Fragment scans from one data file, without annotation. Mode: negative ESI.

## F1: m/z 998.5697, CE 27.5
[
841.979 -> 98;
754.810 -> 100;
179.980 -> 86;
150.807 -> 87;
98.082 -> 82
]

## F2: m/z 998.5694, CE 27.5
[
715.184 -> 22;
680.568 -> 24;
443.872 -> 21;
176.885 -> 23;
69.966 -> 100
]

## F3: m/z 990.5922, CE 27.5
[
477.282 -> 8;
476.375 -> 4;
476.278 -> 94;
475.381 -> 5;
402.240 -> 3;
171.006 -> 20;
152.996 -> 23;
96.970 -> 7;
78.959 -> 100
]

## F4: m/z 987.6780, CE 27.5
[
474.367 -> 12;
473.363 -> 100;
277.217 -> 4
]

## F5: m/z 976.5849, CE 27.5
[
829.044 -> 96;
622.367 -> 85;
619.523 -> 83;
328.190 -> 100;
327.382 -> 84;
273.158 -> 90;
184.896 -> 78;
74.887 -> 76;
73.875 -> 64
]

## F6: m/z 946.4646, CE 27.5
[
886.487 -> 33;
470.347 -> 14;
415.137 -> 14;
397.136 -> 28;
326.313 -> 13;
278.220 -> 41;
277.219 -> 63;
225.113 -> 24;
210.121 -> 25;
209.119 -> 85;
207.103 -> 15;
203.216 -> 12;
161.028 -> 12;
116.928 -> 100;
101.024 -> 16;
97.029 -> 13;
71.014 -> 21
]

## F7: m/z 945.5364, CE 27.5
[
432.224 -> 4;
431.311 -> 9;
431.220 -> 34;
277.217 -> 4;
171.006 -> 3;
152.996 -> 100;
150.980 -> 2;
96.970 -> 6;
78.959 -> 52
]

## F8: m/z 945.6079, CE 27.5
[
424.254 -> 7;
423.251 -> 73;
279.233 -> 2;
256.237 -> 6;
255.233 -> 100;
185.022 -> 3;
167.012 -> 9;
110.985 -> 9;
78.959 -> 15
]

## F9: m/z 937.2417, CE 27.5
[
610.149 -> 13;
609.146 -> 100;
301.035 -> 23;
300.027 -> 60;
272.029 -> 2;
271.025 -> 28;
255.030 -> 14;
243.030 -> 5;
178.999 -> 4;
151.004 -> 7;
109.029 -> 2
]

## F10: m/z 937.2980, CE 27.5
[
464.091 -> 12;
463.088 -> 100;
429.213 -> 14;
387.202 -> 7;
369.192 -> 11;
311.041 -> 7;
302.038 -> 3;
301.034 -> 30;
300.027 -> 70;
272.029 -> 4;
271.025 -> 31;
255.030 -> 15;
243.030 -> 5;
179.035 -> 7;
178.999 -> 3;
151.004 -> 6;
149.009 -> 6;
135.045 -> 6;
113.025 -> 2;
101.025 -> 2;
71.014 -> 3
]

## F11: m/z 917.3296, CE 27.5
[
712.290 -> 3;
711.287 -> 16;
669.276 -> 3;
329.087 -> 3;
168.038 -> 4;
167.035 -> 100;
152.012 -> 18;
123.045 -> 32;
108.022 -> 16;
91.019 -> 6
]

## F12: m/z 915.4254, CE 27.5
[
464.091 -> 12;
463.088 -> 100;
419.162 -> 4;
418.159 -> 4;
417.155 -> 4;
301.034 -> 12;
300.027 -> 49;
272.030 -> 4;
271.025 -> 40;
255.029 -> 4;
254.022 -> 4;
243.030 -> 9;
226.027 -> 4;
181.051 -> 5;
178.999 -> 3;
166.027 -> 3;
151.004 -> 5
]

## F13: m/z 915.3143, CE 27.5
[
471.114 -> 14;
443.192 -> 5;
178.023 -> 5;
177.019 -> 100;
133.030 -> 8;
105.035 -> 3
]

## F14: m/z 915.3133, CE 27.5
[
471.114 -> 16;
443.192 -> 5;
178.023 -> 4;
177.019 -> 100;
133.030 -> 8;
105.035 -> 2
]

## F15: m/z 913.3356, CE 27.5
[
869.346 -> 4;
708.295 -> 4;
707.292 -> 17;
323.077 -> 4;
179.035 -> 14;
161.024 -> 17;
137.061 -> 4;
136.049 -> 4;
135.045 -> 100;
134.038 -> 2;
133.030 -> 4;
107.050 -> 3;
99.009 -> 2
]

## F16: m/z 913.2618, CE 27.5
[
418.159 -> 13;
417.155 -> 100;
402.131 -> 8;
387.108 -> 9;
182.054 -> 3;
181.051 -> 59;
177.019 -> 2;
167.031 -> 2;
166.027 -> 44;
151.004 -> 13;
137.024 -> 6;
109.030 -> 2
]

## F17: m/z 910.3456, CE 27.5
[
638.252 -> 19;
637.249 -> 100;
606.225 -> 2;
605.220 -> 11;
536.185 -> 2;
535.180 -> 9;
517.225 -> 4;
491.192 -> 2;
477.174 -> 3;
476.167 -> 7;
458.210 -> 3;
272.089 -> 4;
143.046 -> 3;
128.036 -> 4
]

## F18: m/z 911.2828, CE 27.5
[
867.291 -> 4;
663.229 -> 5;
574.199 -> 6;
573.197 -> 33;
370.138 -> 2;
369.134 -> 19;
229.087 -> 2;
191.035 -> 12;
179.035 -> 4;
178.096 -> 6;
177.092 -> 100;
177.019 -> 2;
176.012 -> 13;
161.024 -> 5;
135.045 -> 23;
134.038 -> 3;
121.030 -> 11;
109.030 -> 4;
108.022 -> 6;
99.009 -> 2;
89.025 -> 2;
71.014 -> 2
]

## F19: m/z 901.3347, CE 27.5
[
696.294 -> 3;
695.292 -> 14;
168.038 -> 4;
167.035 -> 100;
152.011 -> 16;
123.045 -> 25;
108.022 -> 15;
91.019 -> 6
]

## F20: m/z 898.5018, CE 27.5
[
767.150 -> 73;
681.810 -> 89;
402.660 -> 80;
248.754 -> 73;
101.073 -> 100
]

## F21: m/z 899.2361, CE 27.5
[
610.150 -> 16;
609.146 -> 100;
301.034 -> 26;
300.027 -> 63;
272.029 -> 3;
271.025 -> 29;
255.029 -> 14;
243.030 -> 5;
178.999 -> 3;
163.004 -> 2;
151.004 -> 7
]

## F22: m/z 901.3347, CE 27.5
[
696.294 -> 2;
695.292 -> 10;
653.281 -> 7;
168.038 -> 5;
167.035 -> 100;
152.012 -> 16;
135.045 -> 2;
123.045 -> 26;
108.022 -> 16;
91.019 -> 6;
71.014 -> 2
]

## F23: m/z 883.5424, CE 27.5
[
327.218 -> 12;
309.207 -> 3;
277.217 -> 23;
253.093 -> 6;
235.083 -> 4;
211.134 -> 2;
207.103 -> 2;
171.103 -> 5;
101.024 -> 2;
85.030 -> 3;
80.965 -> 2;
71.014 -> 2;
61.988 -> 100
]

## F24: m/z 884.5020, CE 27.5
[
61.988 -> 100
]

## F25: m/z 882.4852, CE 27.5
[
277.217 -> 2;
61.988 -> 100
]

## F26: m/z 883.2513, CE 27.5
[
796.274 -> 9;
795.271 -> 37;
592.211 -> 18;
591.208 -> 100;
549.197 -> 9;
388.149 -> 11;
387.145 -> 94;
235.097 -> 66;
221.082 -> 22;
217.087 -> 8;
209.082 -> 9;
205.087 -> 10;
203.072 -> 8;
178.064 -> 7;
165.056 -> 43;
164.048 -> 11;
163.040 -> 16;
151.041 -> 7;
150.032 -> 61;
138.032 -> 12;
137.025 -> 7;
119.050 -> 8
]

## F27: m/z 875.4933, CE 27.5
[
875.484 -> 65;
767.091 -> 9;
741.744 -> 8;
563.312 -> 19;
329.821 -> 8;
328.222 -> 10;
327.218 -> 93;
309.210 -> 9;
293.212 -> 100;
253.093 -> 42;
235.083 -> 17;
211.134 -> 9;
171.103 -> 12;
116.929 -> 17;
88.988 -> 11;
71.014 -> 15;
63.889 -> 8;
61.988 -> 42
]

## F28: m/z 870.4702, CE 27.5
[
61.988 -> 100
]

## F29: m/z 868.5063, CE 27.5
[
61.988 -> 100
]

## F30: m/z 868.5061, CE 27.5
[
61.988 -> 100
]

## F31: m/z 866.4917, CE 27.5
[
866.500 -> 3;
80.965 -> 2;
61.988 -> 100
]

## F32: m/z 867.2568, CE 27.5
[
779.276 -> 4;
576.217 -> 18;
575.213 -> 79;
515.193 -> 4;
372.153 -> 13;
371.150 -> 100;
302.080 -> 4;
287.055 -> 3;
231.103 -> 3;
220.106 -> 5;
219.102 -> 69;
205.087 -> 37;
204.079 -> 4;
203.071 -> 3;
193.087 -> 11;
189.056 -> 3;
177.092 -> 3;
165.056 -> 36;
164.048 -> 9;
150.032 -> 53;
138.032 -> 3;
124.017 -> 4
]

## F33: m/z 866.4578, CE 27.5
[
781.406 -> 11;
765.409 -> 10;
764.395 -> 5;
763.394 -> 15;
679.373 -> 3;
537.275 -> 6;
425.149 -> 7;
341.054 -> 6;
255.234 -> 5;
241.003 -> 4;
225.007 -> 16;
206.997 -> 4;
164.987 -> 7;
152.986 -> 4;
148.991 -> 5;
122.976 -> 3;
101.025 -> 3;
94.981 -> 11;
80.965 -> 56;
79.957 -> 100;
78.986 -> 3;
71.014 -> 6
]

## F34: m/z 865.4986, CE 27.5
[
865.498 -> 100;
760.007 -> 3;
645.548 -> 4;
643.505 -> 3;
225.007 -> 20;
206.996 -> 4;
164.986 -> 15;
152.986 -> 6;
148.991 -> 6;
134.976 -> 5;
127.040 -> 3;
122.976 -> 6;
101.024 -> 3;
94.981 -> 22;
87.008 -> 4;
85.030 -> 4;
80.965 -> 88;
79.957 -> 18;
78.986 -> 5;
75.033 -> 3;
71.014 -> 9;
61.988 -> 92
]

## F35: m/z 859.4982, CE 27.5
[
859.504 -> 29;
562.859 -> 17;
546.302 -> 16;
545.293 -> 16;
457.367 -> 13;
327.218 -> 100;
310.712 -> 12;
309.208 -> 34;
277.218 -> 70;
260.287 -> 12;
255.024 -> 12;
253.093 -> 45;
235.080 -> 14;
209.120 -> 12;
171.103 -> 28;
168.012 -> 12;
116.929 -> 30;
96.960 -> 12;
78.959 -> 21;
61.988 -> 58
]

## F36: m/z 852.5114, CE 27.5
[
61.988 -> 100
]

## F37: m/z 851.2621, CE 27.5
[
764.283 -> 4;
763.282 -> 15;
560.221 -> 15;
559.218 -> 77;
356.159 -> 11;
355.155 -> 100;
340.131 -> 7;
286.084 -> 4;
271.061 -> 4;
204.111 -> 4;
203.108 -> 73;
189.092 -> 20;
177.092 -> 23;
165.056 -> 18;
163.040 -> 4;
150.032 -> 30;
148.053 -> 8;
135.045 -> 6;
134.037 -> 7;
124.017 -> 5;
121.030 -> 4;
59.014 -> 6
]

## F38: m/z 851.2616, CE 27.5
[
763.284 -> 11;
560.222 -> 15;
559.218 -> 78;
517.208 -> 5;
356.159 -> 12;
355.155 -> 100;
340.132 -> 7;
271.062 -> 5;
204.111 -> 6;
203.108 -> 70;
189.092 -> 16;
177.092 -> 20;
165.056 -> 18;
151.040 -> 5;
150.032 -> 32;
148.053 -> 8;
135.045 -> 8;
134.037 -> 8;
121.030 -> 5;
112.988 -> 5;
109.029 -> 5;
59.014 -> 10
]

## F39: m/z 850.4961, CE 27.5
[
61.988 -> 100
]

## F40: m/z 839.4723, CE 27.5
[
839.480 -> 32;
780.378 -> 17;
593.166 -> 16;
376.981 -> 15;
277.217 -> 22;
225.007 -> 27;
196.894 -> 50;
159.174 -> 14;
146.988 -> 15;
126.839 -> 15;
116.929 -> 39;
99.926 -> 15;
80.965 -> 38;
78.959 -> 61;
62.884 -> 13;
61.988 -> 100
]

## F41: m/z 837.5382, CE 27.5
[
324.225 -> 9;
323.223 -> 100;
309.207 -> 8;
305.213 -> 2;
293.213 -> 2;
292.199 -> 2;
291.197 -> 24;
278.220 -> 3;
277.217 -> 29;
273.186 -> 4;
253.093 -> 8;
211.133 -> 4;
209.118 -> 4;
197.118 -> 13;
181.123 -> 3;
171.102 -> 4;
165.128 -> 2;
137.097 -> 2;
125.097 -> 2;
114.056 -> 4;
61.988 -> 4;
59.014 -> 3
]

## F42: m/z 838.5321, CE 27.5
[
61.988 -> 100
]

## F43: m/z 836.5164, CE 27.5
[
61.988 -> 100
]

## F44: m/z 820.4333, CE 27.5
[
61.988 -> 100
]

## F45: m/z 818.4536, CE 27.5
[
61.988 -> 100
]

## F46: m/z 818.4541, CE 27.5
[
291.196 -> 4;
61.988 -> 100
]

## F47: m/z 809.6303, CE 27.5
[
458.372 -> 18;
457.369 -> 100
]

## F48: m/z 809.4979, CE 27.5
[
740.255 -> 33;
568.432 -> 33;
212.203 -> 29;
183.876 -> 40;
71.103 -> 26;
61.988 -> 100
]

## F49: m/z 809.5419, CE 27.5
[
296.231 -> 10;
295.228 -> 100;
277.217 -> 16;
195.139 -> 12
]

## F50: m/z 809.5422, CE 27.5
[
294.216 -> 11;
293.212 -> 100;
279.233 -> 7;
197.119 -> 2;
185.118 -> 6;
125.097 -> 2
]

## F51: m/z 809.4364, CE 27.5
[
809.436 -> 88;
791.428 -> 5;
283.264 -> 3;
225.007 -> 31;
206.997 -> 4;
164.986 -> 17;
152.986 -> 9;
148.992 -> 8;
134.976 -> 6;
125.025 -> 4;
122.976 -> 4;
106.981 -> 4;
101.025 -> 4;
94.981 -> 24;
87.009 -> 4;
85.029 -> 4;
80.965 -> 100;
79.957 -> 19;
78.986 -> 9;
73.029 -> 3;
71.014 -> 11;
63.962 -> 3
]

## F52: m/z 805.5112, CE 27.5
[
294.216 -> 11;
293.212 -> 100;
275.201 -> 6;
253.093 -> 16;
223.134 -> 6;
195.139 -> 8;
101.025 -> 2;
89.024 -> 2;
71.014 -> 3;
61.988 -> 3;
59.014 -> 3
]

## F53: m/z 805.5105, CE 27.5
[
292.200 -> 11;
291.197 -> 100;
278.220 -> 2;
277.217 -> 15;
273.187 -> 3;
263.201 -> 3;
253.093 -> 3;
225.008 -> 2;
197.118 -> 2;
185.118 -> 8;
125.097 -> 4;
121.102 -> 7;
80.965 -> 9;
71.014 -> 3;
69.901 -> 4;
61.988 -> 4
]

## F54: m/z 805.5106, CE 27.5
[
292.200 -> 11;
291.196 -> 100;
277.217 -> 5;
247.207 -> 2;
195.139 -> 6;
167.108 -> 2;
111.082 -> 9
]

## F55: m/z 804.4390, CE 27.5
[
61.988 -> 100
]

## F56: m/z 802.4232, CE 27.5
[
61.988 -> 100
]

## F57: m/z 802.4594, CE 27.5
[
61.988 -> 100
]

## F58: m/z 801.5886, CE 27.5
[
280.236 -> 10;
279.233 -> 100
]

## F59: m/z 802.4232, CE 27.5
[
61.988 -> 100
]

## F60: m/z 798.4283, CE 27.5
[
61.988 -> 100
]

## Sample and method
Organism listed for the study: Pterocarpus macrocarpus
Acquired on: Q Exactive
Study: Reference metabolome of Pterocarpus macrocarpus, several tissues, redundant spectra removed
